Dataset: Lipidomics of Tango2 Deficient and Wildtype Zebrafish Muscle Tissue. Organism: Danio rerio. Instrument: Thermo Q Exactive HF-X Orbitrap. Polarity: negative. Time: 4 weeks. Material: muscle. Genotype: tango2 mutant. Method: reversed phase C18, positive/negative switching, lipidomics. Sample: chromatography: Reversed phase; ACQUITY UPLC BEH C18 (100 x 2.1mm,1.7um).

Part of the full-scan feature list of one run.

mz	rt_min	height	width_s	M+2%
1028.868	12.08	5.2e5	11	-
206.973	12.08	2.6e5	34	-
235.926	12.08	2.6e5	50	-
491.050	12.08	2.4e5	22	-
322.994	12.08	2.2e5	43	-
519.027	12.08	2.1e5	14	-
339.008	12.08	2.0e5	39	-
618.585	12.10	1.0e6	7	-
883.691	12.10	8.1e5	7	-
863.555	12.10	7.8e5	16	-
803.752	12.10	6.6e5	19	-
1030.733	12.10	5.8e5	5	-
823.675	12.10	4.6e5	5	-
560.042	12.10	3.9e5	39	-
846.083	12.10	3.7e5	92	-
837.630	12.10	3.1e5	11	-
337.206	12.10	2.5e5	15	-
761.705	12.10	2.3e5	14	-
610.205	12.10	2.3e5	27	-
851.566	12.10	2.1e5	11	-
421.012	12.10	1.9e5	11	-
298.994	12.10	1.9e5	15	-
652.591	12.13	1.3e6	5	-
862.598	12.13	1.0e6	9	-
680.622	12.13	9.3e5	7	-
606.586	12.13	8.3e5	5	-
805.592	12.13	4.7e5	27	-
301.689	12.13	4.7e5	14	-
701.514	12.13	4.3e5	111	-
899.650	12.15	1.0e6	7	-
493.500	12.15	9.6e5	16	-
716.562	12.15	9.6e5	7	-
690.607	12.15	9.6e5	4	-
945.640	12.15	5.3e5	7	-
810.606	12.15	4.8e5	16	-
938.687	12.15	3.5e5	8	-
491.485	12.15	3.2e5	8	-
796.085	12.15	2.2e5	7	-
581.529	12.15	1.9e5	19	-
437.004	12.15	1.8e5	14	-
455.014	12.15	1.6e5	8	-
717.435	12.17	1.1e6	8	-
904.656	12.17	9.9e5	7	-
644.600	12.17	7.3e5	7	-
719.432	12.17	6.8e5	7	-
655.566	12.17	5.0e5	7	-
864.520	12.17	3.2e5	9	-
250.994	12.17	3.0e5	12	-
228.990	12.17	2.7e5	46	-
323.013	12.17	1.6e5	18	-
775.758	12.20	1.1e6	7	-
1310.126	12.20	8.4e5	7	-
1301.101	12.20	3.7e5	9	-
845.654	12.22	8.8e5	11	-
746.572	12.22	7.2e5	7	-
846.646	12.22	6.4e5	5	-
936.675	12.22	4.4e5	12	-
858.531	12.22	3.3e5	30	-
300.991	12.22	1.9e5	15	-
355.000	12.22	1.6e5	11	-
654.606	12.24	1.0e6	10	-
218.901	12.24	4.0e5	25	-
374.245	12.24	2.9e5	23	-
791.548	12.24	2.3e5	20	-
356.998	12.24	1.9e5	25	-
336.991	12.24	1.7e5	11	-
871.694	12.26	1.3e6	12	-
877.707	12.26	8.0e5	11	-
742.578	12.26	5.3e5	15	-
702.607	12.26	4.6e5	6	-
395.011	12.26	2.2e5	26	-
511.038	12.26	2.0e5	11	-
856.516	12.26	2.0e5	12	-
515.015	12.26	2.0e5	8	-
808.389	12.29	3.5e5	6	-
818.685	12.29	2.9e5	11	-
861.055	12.29	2.8e5	8	-
846.803	12.29	2.4e5	11	-
283.000	12.29	1.9e5	7	-
773.742	12.31	8.8e5	16	-
788.620	12.31	8.5e5	11	-
806.391	12.31	4.0e5	8	-
838.682	12.31	2.4e5	8	-
907.688	12.33	1.1e6	7	-
765.629	12.33	8.2e5	15	-
814.637	12.33	5.6e5	10	-
990.720	12.33	5.0e5	8	-
703.698	12.33	4.0e5	8	-
1004.673	12.33	3.9e5	12	-
734.713	12.33	2.9e5	5	-
792.557	12.33	2.7e5	12	-
332.997	12.33	2.6e5	54	-
394.996	12.33	1.5e5	10	-
297.153	12.33	1.4e5	8	-
791.751	12.35	1.1e6	10	-
944.690	12.35	8.8e5	5	-
664.627	12.35	8.0e5	11	-
642.562	12.35	6.5e5	11	-
893.610	12.35	6.0e5	12	-
733.449	12.35	3.6e5	5	-
700.604	12.35	3.1e5	10	-
862.530	12.35	3.0e5	22	-
540.038	12.35	2.3e5	10	-
817.684	12.38	8.7e5	12	-
731.450	12.38	6.5e5	7	-
627.562	12.38	6.1e5	8	-
591.585	12.38	5.3e5	7	-
640.591	12.38	5.1e5	7	-
710.633	12.38	3.9e5	7	-
804.579	12.38	3.7e5	47	-
594.585	12.38	3.6e5	5	-
367.035	12.38	3.0e5	60	-
299.919	12.38	2.8e5	106	-
445.010	12.38	1.8e5	11	-
345.015	12.38	1.7e5	18	-
962.690	12.40	7.9e5	6	-
789.772	12.40	6.9e5	11	-
900.674	12.40	5.7e5	7	-
632.601	12.40	2.8e5	8	-
676.589	12.40	2.7e5	8	-
731.620	12.40	2.6e5	12	-
505.012	12.40	2.2e5	8	-
638.612	12.42	8.9e5	8	-
824.621	12.42	8.3e5	10	-
836.648	12.42	8.1e5	7	-
694.638	12.42	6.3e5	8	-
819.785	12.42	5.1e5	5	-
684.617	12.42	4.6e5	7	-
850.642	12.42	3.4e5	7	-
835.650	12.45	9.1e5	5	-
913.667	12.45	7.4e5	8	-
1028.868	12.45	6.4e5	15	-
1001.846	12.45	5.8e5	7	-
858.673	12.45	5.8e5	14	-
805.769	12.45	4.8e5	12	-
933.580	12.45	3.6e5	10	-
813.073	12.45	2.6e5	43	-
884.674	12.45	2.3e5	8	-
281.003	12.45	2.3e5	14	-
315.007	12.45	1.6e5	16	-
786.605	12.47	4.6e5	7	-
991.905	12.47	2.5e5	5	-
353.004	12.47	2.5e5	14	-
393.015	12.47	1.6e5	14	-
747.498	12.49	3.5e5	26	-
440.997	12.49	2.8e5	85	-
420.991	12.49	2.4e5	35	-
539.033	12.49	2.1e5	15	-
314.988	12.49	2.0e5	19	-
392.998	12.49	1.8e5	12	-
756.374	12.51	2.7e5	5	-
889.824	12.51	2.3e5	12	-
413.004	12.51	2.1e5	34	-
390.871	12.51	1.8e5	8	-
756.594	12.54	8.5e5	8	-
891.722	12.54	8.3e5	5	-
668.622	12.54	7.9e5	7	-
831.702	12.54	7.1e5	8	-
782.610	12.54	5.9e5	5	-
636.597	12.54	3.8e5	9	-
762.601	12.54	2.4e5	11	-
355.000	12.54	2.4e5	14	-
331.000	12.54	2.3e5	11	-
814.681	12.56	9.1e5	12	-
904.659	12.56	5.5e5	5	-
730.579	12.56	5.4e5	5	-
654.605	12.56	4.5e5	12	-
782.392	12.56	4.4e5	7	-
906.667	12.56	3.2e5	11	-
872.592	12.56	3.2e5	8	-
332.113	12.56	2.6e5	27	-
228.969	12.56	2.2e5	73	-
344.997	12.56	1.9e5	20	-
633.623	12.56	1.7e5	12	-
250.995	12.56	1.7e5	15	-
796.671	12.58	1.2e6	7	-
652.628	12.58	1.1e6	12	-
842.675	12.58	1.1e6	7	-
1092.768	12.58	6.5e5	5	-
688.605	12.58	4.8e5	12	-
725.645	12.58	2.2e5	18	-
491.050	12.58	2.2e5	29	-
417.017	12.58	1.8e5	20	-
921.702	12.60	1.1e6	7	-
940.703	12.60	7.4e5	8	-
879.645	12.60	5.4e5	5	-
789.551	12.60	5.2e5	110	-
698.632	12.60	5.1e5	11	-
878.643	12.60	4.6e5	5	-
379.001	12.60	2.4e5	35	-
907.626	12.63	6.8e5	5	-
905.664	12.63	6.2e5	7	-
703.699	12.63	4.3e5	12	-
536.795	12.63	2.7e5	38	-
261.775	12.63	2.5e5	62	-
368.998	12.63	1.9e5	8	-
403.002	12.63	1.6e5	16	-
847.696	12.65	8.2e5	5	-
787.672	12.65	7.1e5	7	-
815.686	12.65	5.2e5	11	-
845.800	12.65	5.1e5	30	-
932.689	12.67	6.9e5	11	-
862.527	12.67	3.2e5	30	-
496.103	12.67	3.1e5	163	-
290.987	12.67	1.4e5	18	-
451.001	12.67	1.3e5	11	-
771.482	12.69	1.0e6	7	-
773.480	12.69	5.3e5	7	-
301.689	12.69	5.1e5	5	-
204.940	12.69	4.1e5	80	-
678.644	12.69	3.8e5	14	-
329.003	12.69	2.5e5	45	-
719.590	12.69	2.3e5	27	-
469.029	12.69	2.2e5	8	-
323.013	12.69	2.1e5	30	-
244.985	12.69	2.0e5	18	-
927.683	12.72	1.0e6	7	-
744.631	12.72	4.8e5	5	-
973.673	12.72	4.6e5	5	-
1046.630	12.72	4.6e5	5	-
865.662	12.72	3.9e5	8	-
911.712	12.72	3.7e5	7	-
709.612	12.72	3.6e5	5	-
521.531	12.72	3.4e5	27	-
861.604	12.72	2.8e5	12	-
361.009	12.72	2.8e5	31	-
332.997	12.72	2.0e5	22	-
427.020	12.72	1.4e5	15	-
817.803	12.74	1.0e6	9	-
248.996	12.74	2.8e5	50	-
305.003	12.74	2.1e5	47	-
519.027	12.74	1.9e5	19	-
540.038	12.74	1.9e5	18	-
298.994	12.74	1.9e5	38	-
656.579	12.76	1.2e6	7	49
836.703	12.76	4.1e5	5	-
745.466	12.78	1.1e6	7	74
537.794	12.78	2.2e5	15	-
415.001	12.78	1.9e5	15	-
277.009	12.78	1.7e5	8	-
610.206	12.81	2.7e5	15	-
235.926	12.81	2.0e5	22	-
689.685	12.83	1.7e5	8	-
815.790	12.85	9.4e5	13	-
920.168	12.85	3.3e5	77	-
796.086	12.85	2.1e5	8	-
561.052	12.85	2.0e5	12	-
833.799	12.87	1.0e6	8	-
535.547	12.87	9.2e5	20	-
793.659	12.87	7.2e5	5	-
842.666	12.87	5.4e5	7	-
873.831	12.87	3.4e5	16	-
816.650	12.87	3.4e5	5	-
660.632	12.87	2.9e5	9	-
706.637	12.87	2.7e5	8	-
533.532	12.87	2.0e5	9	-
737.587	12.87	1.9e5	11	-
455.014	12.87	1.6e5	11	-
946.704	12.90	7.9e5	8	-
694.638	12.90	6.2e5	4	-
704.619	12.90	4.2e5	8	-
908.698	12.90	3.6e5	11	-
745.746	12.90	3.3e5	28	-
903.840	12.90	2.3e5	24	-
861.710	12.92	9.2e5	8	-
801.689	12.92	7.8e5	7	-
367.034	12.92	2.2e5	22	-
857.837	12.92	2.0e5	7	-
269.002	12.92	2.0e5	23	-
288.991	12.92	1.7e5	18	-
831.818	12.94	7.5e5	10	-
864.675	12.94	5.6e5	9	-
296.997	12.94	2.5e5	31	-
891.697	12.94	2.3e5	7	-
829.806	12.96	1.0e6	10	-
668.621	12.96	8.2e5	5	-
622.617	12.96	6.2e5	5	-
692.658	12.96	4.5e5	7	-
722.670	12.96	4.1e5	7	-
702.619	12.96	3.9e5	9	-
226.971	12.96	2.3e5	7	-
206.942	12.96	2.2e5	26	-
633.621	12.96	2.2e5	28	-
813.073	12.96	2.1e5	18	-
357.016	12.96	1.4e5	10	-
712.649	12.99	7.1e5	7	-
847.814	12.99	3.6e5	31	-
206.973	12.99	2.4e5	51	-
823.076	12.99	2.3e5	9	-
346.994	12.99	2.1e5	24	-
322.993	12.99	1.8e5	8	-
297.153	12.99	1.4e5	15	-
872.724	13.01	9.5e5	7	-
319.817	13.01	6.4e5	43	-
817.652	13.01	1.8e5	11	-
408.992	13.01	1.7e5	11	-
670.593	13.03	8.5e5	5	-
759.482	13.03	6.6e5	5	-
1439.906	13.03	6.2e5	30	-
301.674	13.03	3.7e5	31	-
1466.975	13.03	2.4e5	19	-
533.800	13.03	2.1e5	16	-
355.000	13.03	1.9e5	10	-
413.004	13.03	1.7e5	16	-
882.700	13.06	8.1e5	5	-
549.563	13.06	6.4e5	32	-
843.820	13.06	3.2e5	11	-
397.227	13.06	3.1e5	11	-
341.109	13.06	2.5e5	20	-
612.040	13.06	1.9e5	16	-
664.627	13.08	8.4e5	5	-
696.653	13.08	6.5e5	14	-
842.713	13.08	3.9e5	8	-
864.546	13.08	3.1e5	14	-
332.997	13.08	2.9e5	12	-
824.701	13.08	2.3e5	8	-
399.006	13.08	2.0e5	14	-
319.000	13.08	1.8e5	16	-
432.018	13.08	1.6e5	12	-
425.022	13.08	1.5e5	16	-
499.019	13.10	1.7e5	9	-
429.016	13.10	1.5e5	9	-
680.658	13.12	1.2e6	11	-
830.667	13.12	7.9e5	5	-
887.847	13.12	6.2e5	18	-
906.674	13.12	5.9e5	5	-
886.740	13.12	4.3e5	7	-
933.696	13.12	4.2e5	8	-
716.636	13.12	3.7e5	9	-
264.991	13.12	2.7e5	205	-
746.749	13.12	2.5e5	5	-
223.839	13.12	2.0e5	30	-
321.210	13.12	1.6e5	26	-
726.666	13.15	5.9e5	7	-
1028.871	13.15	4.1e5	91	-
609.558	13.15	2.8e5	30	-
218.987	13.15	2.0e5	43	-
303.007	13.15	1.5e5	23	-
863.558	13.17	5.7e5	19	-
913.741	13.17	2.7e5	5	-
420.991	13.17	2.4e5	11	-
343.000	13.17	2.0e5	32	-
803.789	13.19	1.2e6	8	-
863.520	13.19	1.1e6	12	-
254.987	13.19	1.9e5	24	-
854.714	13.21	1.2e6	5	-
863.597	13.21	3.5e5	11	-
201.941	13.21	2.4e5	75	-
802.813	13.21	1.8e5	7	-
887.727	13.24	1.2e6	9	-
827.705	13.24	1.0e6	7	-
859.853	13.24	7.9e5	7	-
720.653	13.24	7.7e5	5	-
682.638	13.24	6.2e5	5	-
736.684	13.24	5.7e5	8	-
301.689	13.24	4.4e5	28	-
674.648	13.24	4.1e5	7	-
1265.985	13.24	2.0e5	15	-
242.176	13.24	1.6e5	15	-
465.787	13.24	1.6e5	13	-
405.016	13.26	3.7e5	62	-
202.940	13.26	3.4e5	84	-
857.837	13.28	8.5e5	13	-
828.653	13.28	5.7e5	7	-
1440.910	13.28	5.3e5	34	-
719.590	13.28	2.3e5	26	-
290.987	13.28	2.1e5	20	-
331.000	13.28	1.7e5	9	-
773.498	13.30	1.0e6	5	-
711.628	13.30	3.6e5	5	-
818.808	13.30	3.0e5	5	-
397.227	13.30	2.2e5	13	-
399.006	13.30	2.0e5	8	-
737.588	13.30	1.8e5	19	-
294.183	13.30	1.7e5	12	-
322.993	13.30	1.7e5	11	-
533.799	13.33	2.4e5	11	-
915.878	13.33	2.4e5	12	-
610.206	13.33	2.1e5	17	-
248.996	13.33	2.0e5	16	-
591.611	13.35	1.0e6	27	-
710.669	13.35	9.7e5	7	-
875.845	13.35	8.8e5	8	-
930.720	13.35	8.2e5	9	-
838.716	13.35	4.5e5	5	-
870.698	13.35	4.3e5	8	-
904.709	13.35	3.0e5	9	-
206.942	13.35	2.4e5	31	-
228.989	13.37	2.7e5	113	-
841.843	13.37	2.1e5	11	-
407.031	13.37	1.9e5	18	-
1441.922	13.39	6.8e5	35	-
873.868	13.39	6.8e5	12	-
903.879	13.39	4.5e5	8	-
889.863	13.39	4.2e5	19	-
945.889	13.39	2.6e5	15	-
395.011	13.39	2.4e5	49	-
339.007	13.39	2.2e5	18	-
899.883	13.39	2.0e5	11	-
871.851	13.41	1.2e6	7	-
